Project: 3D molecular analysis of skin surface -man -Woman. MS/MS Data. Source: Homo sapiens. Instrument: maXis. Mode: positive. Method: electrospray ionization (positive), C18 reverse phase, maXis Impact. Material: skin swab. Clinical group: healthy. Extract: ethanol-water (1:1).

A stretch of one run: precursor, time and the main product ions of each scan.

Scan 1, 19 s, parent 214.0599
mz,intensity
116.071,100
128.986,67
130.047,58
133.105,57
135.914,60
167.028,57
174.992,68
212.145,59
212.174,63
214.061,54

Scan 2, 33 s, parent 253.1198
mz,intensity
120.077,73
134.959,73
137.022,92
161.026,83
171.012,83
207.111,75
208.052,78
224.087,100
231.147,97
239.144,86

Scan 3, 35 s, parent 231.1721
mz,intensity
114.947,41
116.068,41
132.023,35
175.073,40
181.042,39
188.117,92
195.218,41
199.074,48
229.160,100
231.169,55

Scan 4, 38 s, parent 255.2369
mz,intensity
131.000,43
161.028,45
198.058,53
219.011,44
219.212,48
222.029,42
235.106,100
239.146,99
253.114,59
255.239,87

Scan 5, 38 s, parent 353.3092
mz,intensity
160.130,31
163.139,29
182.072,31
205.099,39
219.076,31
223.094,29
287.207,41
292.210,26
351.286,100
353.306,49

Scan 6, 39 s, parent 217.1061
mz,intensity
116.070,83
120.962,79
174.991,83
177.013,88
193.988,50
199.945,60
199.967,98
209.109,100
215.076,58
215.141,88

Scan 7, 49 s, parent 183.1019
mz,intensity
77.045,100
97.967,60
100.928,70
112.070,96
127.036,74
139.003,47
141.962,63

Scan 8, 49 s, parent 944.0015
mz,intensity
227.086,34
255.115,45
323.075,35
468.730,36
794.893,40
806.900,40
809.203,35
879.561,48
926.976,58
943.993,100

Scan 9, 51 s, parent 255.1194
mz,intensity
99.047,98
120.075,100
167.146,90
174.980,39
201.177,82
219.215,63
239.167,67
243.949,76
253.116,65
253.180,73

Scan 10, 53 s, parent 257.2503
mz,intensity
111.078,79
139.108,76
163.146,82
164.982,74
193.127,85
197.088,80
219.017,64
237.223,100
239.050,74
240.150,71

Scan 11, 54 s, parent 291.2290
mz,intensity
82.043,12
89.036,13
116.057,10
118.086,11
158.114,11
160.133,100
161.122,10
182.077,10
183.118,13
248.989,10

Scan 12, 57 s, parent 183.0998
mz,intensity
99.934,13
125.056,11
125.980,11
140.963,11
141.960,12
145.950,10
166.072,12
170.053,10
181.042,12
183.098,100

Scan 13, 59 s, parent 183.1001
mz,intensity
88.006,15
132.041,14
136.076,15
140.959,14
141.955,18
155.076,16
162.055,16
165.056,14
181.079,22
183.100,100

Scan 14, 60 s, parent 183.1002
mz,intensity
108.049,9
119.035,8
123.041,10
125.168,9
141.049,11
141.961,19
142.835,8
151.903,8
181.076,22
183.099,100

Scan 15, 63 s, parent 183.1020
mz,intensity
97.969,96
123.041,73
124.041,94
127.007,94
137.855,100
141.959,86
143.959,94
165.051,82
170.053,94
181.080,94

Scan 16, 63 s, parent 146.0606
mz,intensity
110.979,20
115.054,28
120.108,25
128.022,25
128.947,20
128.988,18
129.113,100
130.055,30
138.120,32
146.061,28

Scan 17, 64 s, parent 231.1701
mz,intensity
116.072,25
117.071,28
167.195,24
183.075,32
183.111,40
184.114,43
190.962,41
229.162,40
229.230,31
231.170,100

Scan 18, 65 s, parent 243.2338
mz,intensity
100.866,29
150.980,31
160.145,36
170.973,32
183.099,100
225.124,39
225.993,37
227.144,43
241.110,39
241.187,47

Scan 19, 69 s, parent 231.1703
mz,intensity
116.070,26
153.088,23
159.936,24
183.111,54
184.129,24
209.135,22
229.118,49
229.154,45
229.212,22
231.170,100

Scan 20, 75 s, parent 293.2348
mz,intensity
98.099,15
111.134,14
123.043,17
144.990,16
160.131,86
161.053,14
161.132,23
183.104,16
194.160,14
293.239,100

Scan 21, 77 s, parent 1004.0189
mz,intensity
173.987,32
236.072,40
364.948,30
484.002,31
541.055,32
724.481,43
724.835,40
738.789,41
943.983,100
944.992,33

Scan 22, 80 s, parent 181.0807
mz,intensity
116.974,32
124.046,21
141.959,34
146.998,20
156.916,31
158.959,24
161.005,23
163.090,21
179.106,24
181.080,100

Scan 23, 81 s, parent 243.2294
mz,intensity
127.069,23
144.995,28
151.871,23
156.007,37
177.194,35
183.099,100
184.102,30
185.962,24
191.113,18
241.147,44

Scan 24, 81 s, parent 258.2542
mz,intensity
94.071,95
122.971,74
132.101,86
148.079,89
153.132,82
161.071,75
175.194,98
198.008,63
239.146,82
256.273,100

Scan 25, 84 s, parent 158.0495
mz,intensity
110.962,45
112.108,44
116.100,38
123.081,33
141.089,100

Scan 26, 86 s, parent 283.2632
mz,intensity
107.091,45
107.960,56
131.101,61
178.962,66
191.069,56
192.983,52
207.028,45
223.094,91
235.989,50
283.260,100

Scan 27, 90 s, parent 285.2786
mz,intensity
107.083,26
175.154,25
181.876,28
187.071,25
190.995,30
225.113,38
225.232,30
227.207,37
283.137,26
285.276,100

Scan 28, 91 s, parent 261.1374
mz,intensity
131.001,93
134.089,74
152.033,83
170.118,89
171.031,100
172.959,87
199.116,80
244.071,94
244.120,83
244.148,76

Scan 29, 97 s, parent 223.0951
mz,intensity
98.984,48
161.129,50
166.976,55
176.025,51
186.025,69
201.061,61
204.194,48
214.089,58
221.080,50
223.093,100

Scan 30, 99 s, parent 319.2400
mz,intensity
126.964,43
131.001,54
136.960,50
160.135,47
176.934,44
180.997,40
228.968,45
229.016,100
261.107,42
291.058,55

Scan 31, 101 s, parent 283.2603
mz,intensity
82.013,52
89.055,49
136.118,48
137.954,56
146.955,60
177.122,57
193.185,53
223.092,100
243.238,45
281.108,55

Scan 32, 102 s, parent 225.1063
mz,intensity
124.974,31
153.073,48
186.883,31
191.031,41
198.995,47
209.081,37
209.153,29
223.095,89
223.127,31
225.109,100

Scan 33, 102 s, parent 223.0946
mz,intensity
75.053,20
141.957,28
143.993,21
176.016,24
195.126,20
202.067,23
205.025,22
205.057,23
217.016,24
223.091,100

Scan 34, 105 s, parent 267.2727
mz,intensity
95.048,76
115.971,80
117.947,82
175.998,91
177.011,100
193.085,96
246.055,89
265.062,87
265.156,91
265.252,93

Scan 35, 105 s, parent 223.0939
mz,intensity
131.003,20
137.134,19
145.062,19
169.040,19
172.089,22
179.034,21
185.081,21
189.135,21
221.085,20
223.091,100

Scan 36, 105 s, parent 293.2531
mz,intensity
123.044,21
130.049,19
130.066,14
139.038,13
142.121,13
160.131,100
166.082,18
216.126,16
249.162,15
291.092,14

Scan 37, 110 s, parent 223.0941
mz,intensity
111.090,28
128.992,36
132.974,33
141.961,30
157.977,27
176.022,29
181.064,29
182.976,44
221.074,29
223.091,100

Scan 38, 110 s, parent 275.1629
mz,intensity
104.980,44
112.085,34
142.058,41
202.203,41
219.203,44
233.042,33
257.144,100
258.150,36
273.213,38
275.162,39

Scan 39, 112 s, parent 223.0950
mz,intensity
137.015,12
141.960,14
187.153,12
204.066,13
204.931,12
207.137,15
217.808,15
221.069,26
221.167,15
223.092,100

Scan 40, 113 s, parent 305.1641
mz,intensity
137.059,100
152.062,40
169.066,45
189.077,52
190.179,60
199.068,66
210.083,56
271.253,56
302.969,63
303.111,41

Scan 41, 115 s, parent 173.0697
mz,intensity
101.942,82
112.006,74
115.032,72
116.072,100
130.005,94
132.007,86
137.055,88
154.992,90
155.114,80
157.097,74

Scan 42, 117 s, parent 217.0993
mz,intensity
78.036,25
143.072,20
144.080,100
145.082,20
174.995,21
183.101,34
193.005,21
199.137,21
201.109,22
217.101,68

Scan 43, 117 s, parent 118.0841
mz,intensity
116.081,100
116.160,24

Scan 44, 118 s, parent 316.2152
mz,intensity
134.992,32
180.959,32
185.038,32
193.085,32
196.987,37
199.175,28
216.117,57
240.073,33
277.032,40
316.215,100

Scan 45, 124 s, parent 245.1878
mz,intensity
95.063,39
98.977,37
128.047,33
131.003,34
154.099,31
204.038,41
215.059,39
225.079,49
230.123,43
245.186,100

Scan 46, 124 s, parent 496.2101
mz,intensity
154.062,38
185.078,65
185.085,100
209.083,69
228.059,42
299.111,47
317.119,67
318.136,37
404.132,44
485.763,55

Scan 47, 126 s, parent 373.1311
mz,intensity
171.101,83
173.078,75
200.142,95
291.140,79
298.197,84
339.036,87
354.065,76
357.211,86
358.019,76
367.862,100

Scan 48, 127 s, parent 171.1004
mz,intensity
111.019,20
135.091,21
137.060,16
141.052,6
141.087,14
144.103,13
150.074,19
168.908,10
169.047,15
171.099,100

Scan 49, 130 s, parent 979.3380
mz,intensity
137.067,28
228.107,25
347.145,25
501.158,100
502.156,67
594.236,28
756.019,28
930.749,29
977.427,30
977.747,37

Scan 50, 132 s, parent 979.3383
mz,intensity
315.038,14
501.153,100
502.158,50
605.026,15
658.171,16
768.173,15
826.322,16
903.634,18
950.986,14
957.354,16

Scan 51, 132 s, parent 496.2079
mz,intensity
115.036,18
154.061,24
170.056,20
185.079,100
186.082,20
209.081,17
227.090,22
299.120,20
317.120,31
347.136,22

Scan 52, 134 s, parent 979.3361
mz,intensity
177.011,13
348.129,15
357.011,12
394.979,13
475.367,13
501.160,100
826.391,12
849.549,15
905.268,13
911.217,15

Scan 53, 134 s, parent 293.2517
mz,intensity
139.038,11
160.133,100
161.139,15
198.056,11
199.023,14
203.126,11
206.996,18
223.112,15
273.167,13
274.076,13

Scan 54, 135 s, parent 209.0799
mz,intensity
94.065,48
115.037,49
116.074,48
133.029,46
151.900,15
163.108,44
167.015,38
178.055,40
191.135,9
209.077,100

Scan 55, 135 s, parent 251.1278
mz,intensity
131.001,36
160.998,37
161.023,40
166.994,34
176.101,34
186.098,33
217.127,41
249.070,32
249.212,36
251.127,100

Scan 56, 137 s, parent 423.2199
mz,intensity
127.060,25
211.105,25
245.076,29
250.124,33
327.739,27
333.133,23
336.110,27
357.105,25
383.175,23
423.221,100

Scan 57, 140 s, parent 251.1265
mz,intensity
113.007,12
145.050,10
167.036,11
170.069,11
175.972,10
215.080,15
216.094,11
219.129,10
220.073,9
251.125,100

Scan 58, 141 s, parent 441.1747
mz,intensity
107.054,16
235.079,16
239.050,16
259.133,16
279.133,19
302.107,21
338.856,17
361.144,19
420.739,22
441.171,100

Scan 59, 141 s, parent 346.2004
mz,intensity
185.084,100
187.106,56
214.116,60
215.101,50
231.081,39
284.186,36
293.027,40
327.199,67
327.234,36
328.205,63

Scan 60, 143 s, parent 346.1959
mz,intensity
151.104,39
187.107,40
198.109,43
211.081,38
215.105,89
244.002,45
269.103,38
305.096,38
327.193,100
330.222,53
